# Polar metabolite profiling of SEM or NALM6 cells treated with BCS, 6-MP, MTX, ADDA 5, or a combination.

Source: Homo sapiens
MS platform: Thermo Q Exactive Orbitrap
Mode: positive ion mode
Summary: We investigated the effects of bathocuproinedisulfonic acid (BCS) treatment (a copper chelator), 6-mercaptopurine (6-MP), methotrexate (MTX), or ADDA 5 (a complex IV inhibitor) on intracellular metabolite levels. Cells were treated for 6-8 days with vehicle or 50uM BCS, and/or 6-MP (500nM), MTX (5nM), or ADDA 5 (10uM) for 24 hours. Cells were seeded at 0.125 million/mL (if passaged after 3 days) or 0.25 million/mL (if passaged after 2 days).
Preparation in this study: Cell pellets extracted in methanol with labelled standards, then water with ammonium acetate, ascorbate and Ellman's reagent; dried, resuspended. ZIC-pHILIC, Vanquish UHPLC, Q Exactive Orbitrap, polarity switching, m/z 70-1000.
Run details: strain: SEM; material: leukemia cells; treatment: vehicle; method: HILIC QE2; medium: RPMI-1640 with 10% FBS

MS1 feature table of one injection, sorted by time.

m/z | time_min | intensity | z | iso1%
128.954 | 16.12 | 7.4e5 | - | -
207.098 | 16.12 | 1.1e5 | - | -
149.023 | 16.25 | 1.2e6 | - | -
236.124 | 16.36 | 1.1e5 | - | -
172.133 | 16.38 | 1.4e5 | - | -
798.997 | 16.51 | 1.5e5 | - | -
277.199 | 16.56 | 2.1e5 | - | -
339.264 | 16.64 | 1.3e5 | - | -
220.133 | 16.80 | 9.5e4 | - | -
128.954 | 16.90 | 1.0e6 | - | -
149.023 | 17.00 | 1.2e6 | - | -
177.087 | 17.11 | 1.1e5 | - | -
128.954 | 17.18 | 1.1e6 | - | -
149.023 | 17.31 | 1.2e6 | - | -
164.103 | 17.34 | 1.1e5 | - | -
224.979 | 17.34 | 1.0e5 | - | -
142.939 | 17.52 | 1.9e5 | - | -
297.960 | 17.62 | 1.0e5 | - | -
139.018 | 17.62 | 9.6e4 | - | -
143.040 | 17.80 | 1.7e5 | - | -
149.023 | 17.88 | 1.1e6 | - | -
374.903 | 17.88 | 1.5e5 | - | -
135.077 | 17.91 | 1.5e5 | - | -
296.926 | 18.19 | 1.6e5 | - | -
149.023 | 18.24 | 1.2e6 | - | -
440.943 | 18.24 | 1.2e5 | 1 | 16
164.921 | 18.27 | 6.0e5 | - | -
144.927 | 18.27 | 3.2e5 | - | -
186.944 | 18.30 | 3.8e5 | 1 | 13
204.913 | 18.30 | 2.8e5 | - | -
164.930 | 18.30 | 1.5e5 | - | -
202.922 | 18.30 | 1.2e5 | - | -
226.936 | 18.32 | 2.5e5 | 1 | 15
270.884 | 18.32 | 1.8e5 | - | -
186.912 | 18.32 | 1.2e5 | - | -
250.891 | 18.32 | 1.2e5 | - | -
268.893 | 18.32 | 1.0e5 | - | -
290.884 | 18.32 | 9.4e4 | - | -
292.908 | 18.35 | 2.7e5 | 1 | 14
310.877 | 18.35 | 2.3e5 | - | -
